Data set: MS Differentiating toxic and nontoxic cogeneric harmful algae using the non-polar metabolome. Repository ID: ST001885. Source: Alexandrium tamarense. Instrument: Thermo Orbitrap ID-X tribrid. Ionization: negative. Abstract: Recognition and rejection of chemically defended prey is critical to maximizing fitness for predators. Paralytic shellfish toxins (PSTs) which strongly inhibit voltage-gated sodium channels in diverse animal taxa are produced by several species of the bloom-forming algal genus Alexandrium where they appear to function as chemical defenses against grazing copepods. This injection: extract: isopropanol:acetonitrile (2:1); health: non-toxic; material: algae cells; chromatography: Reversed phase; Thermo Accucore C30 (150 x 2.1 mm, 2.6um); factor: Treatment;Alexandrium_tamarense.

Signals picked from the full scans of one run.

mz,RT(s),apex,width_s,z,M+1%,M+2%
1436.308,375,8.4e4,3,1,89,-
935.518,375,4.9e5,5,1,75,20
884.508,375,1.8e5,4,-,-,-
499.020,375,8.9e4,3,-,-,-
949.495,376,4.1e5,4,1,63,-
1047.682,376,3.3e5,5,1,60,19
715.532,376,1.6e5,4,1,43,-
783.520,376,1.2e5,3,1,54,-
1323.753,376,1.1e5,4,-,-,-
295.001,376,8.6e4,7,-,-,-
692.340,377,1.4e5,5,1,44,-
527.016,377,7.7e4,29,-,-,-
996.676,377,2.2e5,4,1,60,-
1824.001,378,1.2e5,4,1,122,-
1120.493,379,9.1e4,6,-,-,-
1903.986,379,9.1e4,3,1,139,-
1087.416,379,8.5e4,2,-,-,-
992.487,379,4.4e5,4,1,48,13
1071.473,379,3.3e5,4,1,68,38
1945.977,379,2.9e5,3,1,129,-
1123.466,379,1.6e5,6,1,85,48
1117.463,379,1.6e5,3,1,80,52
827.514,379,1.6e5,5,1,57,-
1099.473,379,1.2e5,4,1,102,-
1656.031,379,1.1e5,3,1,101,103
247.000,379,8.1e4,6,-,-,-
1084.508,379,7.4e4,4,1,78,-
1087.484,380,8.3e4,4,-,-,-
280.983,380,8.0e4,26,-,-,-
977.462,380,2.9e5,6,1,90,95
1060.484,380,1.1e5,3,-,-,-
1137.481,380,1.0e5,5,1,51,-
1119.491,380,9.7e4,4,-,-,-
757.543,381,3.6e5,5,1,46,-
756.547,381,9.4e4,6,-,-,-
995.576,381,3.3e5,4,1,70,21
1123.714,381,2.7e5,5,1,87,34
825.531,381,2.0e5,6,1,53,-
320.998,381,8.8e4,48,-,-,-
1481.895,382,2.5e5,4,1,101,69
1381.863,382,1.4e5,4,1,76,64
465.018,382,1.1e5,30,-,-,-
731.527,382,8.3e4,3,-,-,-
1063.564,382,8.1e4,2,1,66,-
1954.063,383,1.4e5,9,1,141,-
226.995,383,9.8e4,21,-,-,-
1215.734,384,1.8e5,4,1,64,-
1099.427,384,1.5e5,4,1,67,101
204.989,384,1.3e5,36,-,-,-
220.984,384,7.9e4,59,-,-,-
1348.765,384,2.1e5,6,1,81,34
1370.747,384,1.3e5,4,1,100,36
1027.591,384,1.2e5,3,-,-,-
218.989,384,8.8e4,14,-,-,-
1999.016,384,8.1e4,3,-,-,-
397.010,384,7.8e4,78,-,-,-
1143.571,384,7.4e4,2,-,-,-
1093.574,385,1.1e5,4,1,63,-
173.436,385,1.0e5,3,-,-,-
351.008,385,8.1e4,7,-,-,-
1191.779,385,7.7e4,3,-,-,-
468.993,385,7.4e4,3,-,-,-
1001.543,385,3.3e5,4,1,74,34
1147.546,385,1.3e5,4,1,82,-
1028.561,385,1.2e5,4,1,85,-
1114.815,385,8.5e4,3,1,104,-
1071.715,386,2.1e5,4,1,65,-
1316.808,386,3.8e5,4,1,79,35
1141.686,386,1.7e5,5,1,70,-
705.510,386,1.4e5,5,-,-,-
1035.443,386,1.1e5,3,-,-,-
815.626,386,1.1e5,4,-,-,-
665.041,386,8.8e4,17,-,-,-
214.994,386,8.3e4,42,-,-,-
262.995,386,7.6e4,6,-,-,-
771.489,386,7.4e4,3,-,-,-
1307.848,387,3.3e5,4,1,93,37
724.503,387,2.5e5,4,-,-,-
1475.867,387,1.2e5,3,1,104,41
833.652,387,1.1e5,5,1,65,-
1361.963,387,8.8e4,2,1,124,-
312.992,387,8.2e4,36,-,-,-
1017.773,387,7.4e4,6,1,68,-
719.532,387,3.8e5,4,1,36,-
1209.008,387,1.3e5,3,-,-,-
673.526,387,1.1e5,3,-,-,-
1581.083,387,9.3e4,2,-,-,-
1036.603,388,2.0e5,3,1,59,-
927.469,388,2.0e5,3,1,69,40
975.682,388,1.4e5,3,-,-,-
1143.700,388,1.2e5,4,-,-,-
1117.805,388,1.1e5,5,1,68,-
593.082,388,9.1e4,9,-,-,-
597.017,388,9.1e4,20,-,-,-
1001.506,389,2.8e5,4,1,69,35
969.524,389,2.5e5,4,-,-,-
719.583,389,2.2e5,3,1,43,-
612.557,389,2.1e5,2,-,-,-
1169.919,389,2.0e5,4,1,93,-
1520.105,389,1.8e5,3,1,122,70
1242.793,389,1.7e5,3,-,-,-
710.594,389,8.2e4,4,-,-,-
351.008,389,8.0e4,8,-,-,-
1236.021,389,3.4e5,3,1,79,33
639.520,389,2.1e5,3,-,-,-
1262.020,389,1.2e5,3,1,66,-
613.504,389,9.7e4,3,-,-,-
408.991,389,9.4e4,11,-,-,-
661.030,389,7.7e4,19,-,-,-
751.515,390,3.9e5,4,1,43,-
248.961,390,3.4e5,6,-,-,-
543.504,390,3.1e5,3,1,36,27
765.568,390,1.9e5,3,1,50,-
944.614,390,1.4e5,4,1,49,-
1115.703,390,1.4e5,3,1,106,-
830.621,390,1.3e5,4,1,75,-
808.578,390,9.4e4,4,-,-,-
209.004,390,8.2e4,14,-,-,-
284.997,390,7.6e4,93,-,-,-
397.889,390,7.4e4,9,-,-,-
1062.065,390,2.3e5,3,1,83,-
755.539,390,1.4e5,3,1,62,-
977.640,390,1.3e5,3,1,85,-
750.519,390,1.3e5,3,-,-,-
1262.037,390,1.3e5,3,1,100,-
570.521,390,1.1e5,3,-,-,-
305.023,390,9.6e4,29,-,-,-
723.578,390,9.1e4,6,-,-,-
316.948,390,8.5e4,7,-,-,-
1381.863,390,7.8e4,3,1,81,-
293.176,391,3.5e5,13,1,19,-
809.575,391,3.4e5,4,1,57,-
667.509,391,2.6e5,4,1,46,-
621.518,391,2.1e5,4,1,35,-
775.646,391,2.1e5,3,1,48,-
419.032,391,1.4e5,26,-,-,-
194.989,391,9.8e4,18,-,-,-
1074.734,391,9.5e4,3,-,-,-
433.048,391,7.6e4,73,-,-,-
877.608,391,3.7e5,4,1,52,18
1084.729,391,3.7e5,4,1,70,-
1331.847,391,1.3e5,4,1,96,-
1481.894,391,1.1e5,3,1,64,-
955.544,391,1.1e5,4,1,79,-
596.562,391,1.1e5,3,-,-,-
1152.717,391,1.0e5,3,1,83,-
715.573,391,9.5e4,4,-,-,-
405.071,391,8.3e4,23,-,-,-
479.091,391,7.9e4,22,-,-,-
345.104,392,2.7e5,13,-,-,-
623.573,392,1.8e5,4,1,59,-
259.002,392,1.7e5,9,-,-,-
1006.713,392,9.3e4,4,-,-,-
961.638,392,2.5e5,3,1,63,-
907.602,392,1.9e5,4,1,68,30
483.045,392,7.7e4,57,-,-,-
1395.348,393,4.9e5,3,1,132,-
1281.832,393,9.8e4,3,1,53,-
1031.608,393,9.3e4,3,-,-,-
720.535,393,8.4e4,3,-,-,-
675.666,393,8.0e4,4,-,-,-
876.380,394,4.1e5,4,1,52,-
1358.747,394,2.4e5,4,1,61,37
1268.808,394,1.8e5,4,1,86,-
1031.789,394,8.3e4,4,-,-,-
673.526,394,8.3e4,3,-,-,-
613.012,394,8.3e4,11,-,-,-
1348.765,394,8.1e4,3,1,65,-
1125.729,394,4.4e5,4,1,76,21
1020.501,394,3.4e5,4,1,37,-
1020.608,394,1.8e5,6,1,88,-
1233.706,394,1.2e5,4,1,77,-
341.145,394,9.4e4,30,-,-,-
268.986,394,9.3e4,21,-,-,-
1131.820,394,8.6e4,4,1,76,-
715.039,394,7.8e4,47,-,-,-
533.006,394,7.8e4,99,-,-,-
1049.697,395,1.4e5,4,1,78,-
365.004,395,1.1e5,8,-,-,-
1075.744,395,1.1e5,3,-,-,-
1133.708,395,1.0e5,3,-,-,-
351.008,395,1.0e5,5,-,-,-
942.704,395,8.0e4,4,-,-,-
583.002,395,7.8e4,12,-,-,-
449.023,395,8.7e4,28,-,-,-
595.022,395,7.8e4,73,-,-,-
353.004,396,9.4e4,17,-,-,-
247.000,396,7.6e4,16,-,-,-
326.988,396,1.0e5,6,-,-,-
1191.734,396,8.3e4,3,1,77,-
593.082,396,7.7e4,2,-,-,-
955.581,397,4.8e5,3,1,68,19
1013.574,397,1.3e5,2,-,-,-
1237.768,397,9.4e4,4,1,55,-
643.039,397,8.5e4,18,-,-,-
463.003,397,8.0e4,79,-,-,-
295.001,397,7.9e4,35,-,-,-
367.019,397,7.8e4,28,-,-,-
1025.587,397,4.5e5,4,1,76,31
1063.449,397,4.3e5,4,1,72,24
1061.451,397,3.5e5,4,1,84,-
159.975,397,2.5e5,3,-,-,-
930.704,397,2.5e5,3,1,61,-
1240.920,397,2.2e5,2,1,62,35
1324.765,397,1.6e5,3,1,70,-
1025.698,397,1.6e5,3,-,-,-
737.594,397,1.2e5,7,1,46,-
1052.492,397,1.0e5,2,-,-,-
467.448,397,9.6e4,5,-,-,-
1355.895,397,9.0e4,6,1,82,-
987.490,397,8.3e4,6,-,-,-
264.991,397,7.9e4,17,-,-,-
1175.745,398,4.9e5,3,1,84,34
969.524,398,3.2e5,4,1,69,-
1023.715,398,3.1e5,3,1,67,-
674.886,399,5.1e5,3,2,97,-
1029.071,399,3.5e5,2,-,-,-
1169.919,399,3.5e5,3,1,72,27
1437.887,399,2.7e5,3,1,94,57
953.529,399,2.4e5,2,1,75,-
1036.603,399,2.2e5,4,1,62,23
1029.572,399,2.1e5,2,-,-,-
1451.902,399,2.0e5,3,1,80,51
170.833,399,2.0e5,3,-,-,-
168.836,399,1.5e5,2,-,-,-
1053.618,399,1.3e5,3,1,57,-
1483.943,399,1.3e5,4,1,70,-
172.830,399,1.2e5,3,-,-,-
713.557,399,1.2e5,3,-,-,-
231.932,399,1.2e5,9,-,-,-
1269.826,399,9.8e4,3,-,-,-
236.996,399,8.8e4,24,-,-,-
1294.909,399,2.2e5,3,1,96,57
1604.903,399,1.9e5,3,1,127,62
173.435,399,1.4e5,10,-,-,-
1270.811,399,1.2e5,3,-,-,-
1012.611,399,1.1e5,3,-,-,-
155.011,399,1.0e5,2,-,-,-
1672.137,399,8.8e4,3,1,87,-
495.029,399,8.3e4,11,-,-,-
453.432,399,8.2e4,8,-,-,-
1100.749,400,2.8e5,3,-,-,-
851.678,400,9.2e4,3,-,-,-
1079.714,400,3.4e5,4,1,25,-
195.811,401,2.1e5,4,-,-,-
485.005,401,8.1e4,42,-,-,-
197.808,401,3.2e5,3,-,-,-
199.805,401,1.5e5,3,-,-,-
975.682,402,2.4e5,3,1,88,-
1211.689,402,1.6e5,4,1,73,-
1049.731,402,1.6e5,4,1,101,-
1052.742,402,1.3e5,3,-,-,-
799.646,402,1.2e5,4,1,58,-
1476.829,402,1.1e5,3,-,-,-
844.594,402,9.2e4,7,-,-,-
577.031,402,7.9e4,18,-,-,-
1319.841,402,1.7e5,3,1,59,-
1987.434,403,3.2e5,2,1,133,87
973.735,403,1.1e5,4,1,80,-
657.055,403,7.4e4,36,-,-,-
946.692,404,4.2e5,4,1,60,27
1182.827,404,3.2e5,3,1,59,25
1936.431,404,1.5e5,3,1,111,72
1219.810,404,9.0e4,3,1,54,-
173.436,404,8.8e4,8,-,-,-
705.576,405,3.4e5,3,1,43,-
896.686,405,8.7e4,3,1,70,83
1003.713,405,2.8e5,4,1,61,25
1045.805,405,2.6e5,4,1,58,21
856.689,405,2.1e5,4,1,60,-
903.636,405,1.8e5,3,1,55,-
797.609,405,1.7e5,3,1,57,-
401.005,405,9.0e4,4,-,-,-
1322.859,405,7.6e4,4,-,-,-
1409.895,406,3.9e5,3,1,83,37
720.371,406,2.6e5,4,1,33,-
1245.826,406,2.4e5,4,1,75,35
1988.474,406,1.3e5,3,-,-,-
1092.695,406,1.3e5,6,1,67,-
801.662,406,8.2e4,4,-,-,-
861.683,406,7.7e4,3,-,-,-
1101.762,407,3.1e5,3,1,70,30
1143.734,407,2.6e5,3,1,68,29
1359.879,407,1.3e5,6,1,85,-
1145.794,407,1.0e5,3,1,88,-
1543.387,407,3.9e5,3,1,138,-
1227.809,407,2.3e5,3,1,85,27
828.605,407,8.2e4,3,-,-,-
481.013,407,8.1e4,31,-,-,-
1059.820,409,3.2e5,4,1,83,24
959.740,409,1.5e5,3,-,-,-
955.740,409,2.8e5,3,1,59,-
803.677,410,3.1e5,3,1,64,-
1161.739,410,1.3e5,4,1,115,-
1261.737,410,1.2e5,5,1,104,-
925.570,410,1.1e5,3,1,66,-
1005.756,410,3.6e5,3,1,76,-
1012.574,410,2.7e5,4,1,29,-
1011.571,410,2.5e5,5,-,-,-
1056.773,410,2.3e5,3,1,70,35
1722.300,410,1.9e5,2,1,80,-
431.015,410,8.5e4,12,-,-,-
958.687,410,8.1e4,4,-,-,-
1157.752,410,7.9e4,3,1,115,-
1093.718,411,2.8e5,4,1,65,-
1266.067,411,1.7e5,2,1,62,-
367.003,411,8.3e4,9,-,-,-
521.138,411,8.0e4,35,-,-,-
523.511,411,7.9e4,17,-,-,-
399.009,411,7.7e4,16,-,-,-
1045.532,411,3.0e5,3,1,72,-
1349.826,411,2.3e5,3,1,74,41
1183.768,411,1.7e5,3,1,68,-
231.932,411,1.5e5,7,-,-,-
641.536,411,1.2e5,3,-,-,-
1048.533,411,1.1e5,2,-,-,-
481.463,411,9.2e4,16,1,44,-
449.007,411,7.9e4,16,-,-,-
527.036,411,7.5e4,14,-,-,-
1617.405,412,3.8e5,3,-,-,-
293.176,412,3.0e5,32,1,29,-
1119.734,412,1.1e5,4,1,97,-
495.479,412,1.0e5,13,-,-,-
509.495,412,9.9e4,12,-,-,-
173.436,412,9.3e4,4,-,-,-
381.018,412,9.1e4,8,-,-,-
537.526,412,8.9e4,8,-,-,-
351.008,412,8.8e4,16,-,-,-
545.026,412,7.8e4,37,-,-,-
609.557,412,7.7e4,16,-,-,-
917.652,412,2.0e5,3,1,55,-
926.723,412,8.6e4,4,-,-,-
1335.879,413,4.8e5,3,1,86,30
1129.760,413,1.7e5,3,1,78,38
952.738,413,1.2e5,5,1,60,-
1171.733,413,1.1e5,3,1,89,-
849.614,413,1.0e5,3,-,-,-
904.411,414,1.6e5,3,1,52,-
1222.858,414,1.4e5,4,1,108,32
1203.810,414,1.1e5,3,1,98,-
803.607,414,8.5e4,6,-,-,-
1106.789,414,2.8e5,4,1,81,29
1007.761,414,1.7e5,4,1,44,-
1145.750,414,1.0e5,4,-,-,-
368.999,414,8.6e4,11,-,-,-
906.728,414,7.4e4,4,-,-,-
978.754,415,1.1e5,4,1,81,-
262.995,415,7.5e4,8,-,-,-
1313.850,415,1.1e5,4,1,104,61
1229.825,415,9.0e4,3,-,-,-
339.007,415,8.0e4,5,-,-,-
344.997,415,7.8e4,16,-,-,-
1210.857,416,4.1e5,4,1,80,34
905.725,416,1.5e5,4,-,-,-
879.709,416,1.4e5,3,1,77,-
728.641,416,9.6e4,3,-,-,-
241.011,416,8.6e4,36,-,-,-
1146.753,416,7.9e4,4,-,-,-
1073.836,416,2.4e5,4,1,58,28
1692.424,416,2.1e5,4,1,104,99
1205.824,416,2.1e5,4,1,80,28
869.559,416,2.0e5,3,1,43,-
1075.815,416,1.8e5,4,1,80,28
159.975,416,1.3e5,4,-,-,-
797.383,416,1.2e5,2,-,-,-
1103.778,416,1.1e5,4,1,80,-
1031.744,416,8.7e4,2,-,-,-
919.640,416,8.3e4,2,-,-,-
1290.869,416,8.2e4,3,1,96,-
1417.934,416,7.6e4,8,-,-,-
1222.909,417,3.0e5,3,1,76,31
1304.861,417,1.3e5,3,1,81,-
593.082,417,1.1e5,6,-,-,-
1691.424,417,1.0e5,4,-,-,-
316.948,418,9.8e4,6,-,-,-
248.961,419,2.2e5,6,-,-,-
242.987,419,1.1e5,12,-,-,-
351.008,419,9.9e4,3,-,-,-
955.740,419,8.7e4,2,1,76,-
305.023,419,8.6e4,12,-,-,-
952.708,419,1.5e5,3,1,49,-
337.029,419,1.1e5,10,-,-,-
1058.789,419,9.1e4,3,1,68,-
1752.065,419,8.9e4,3,1,76,-
611.033,419,7.9e4,23,-,-,-
983.540,420,2.2e5,2,1,88,-
1089.831,420,1.4e5,3,1,67,-
1262.940,420,9.8e4,3,1,87,-
768.446,420,2.0e5,4,2,104,-
767.599,421,4.3e5,4,1,64,16
1766.444,421,3.0e5,4,1,113,109
1765.444,421,1.5e5,3,-,-,-
1087.852,421,1.4e5,3,1,69,29
1559.882,421,1.4e5,3,1,100,54
1040.791,421,1.2e5,4,-,-,-
1202.782,421,7.6e4,2,-,-,-
1134.794,421,2.3e5,4,1,74,33
1036.783,421,1.0e5,3,1,92,-
513.020,421,9.5e4,11,-,-,-
944.735,421,8.8e4,3,-,-,-
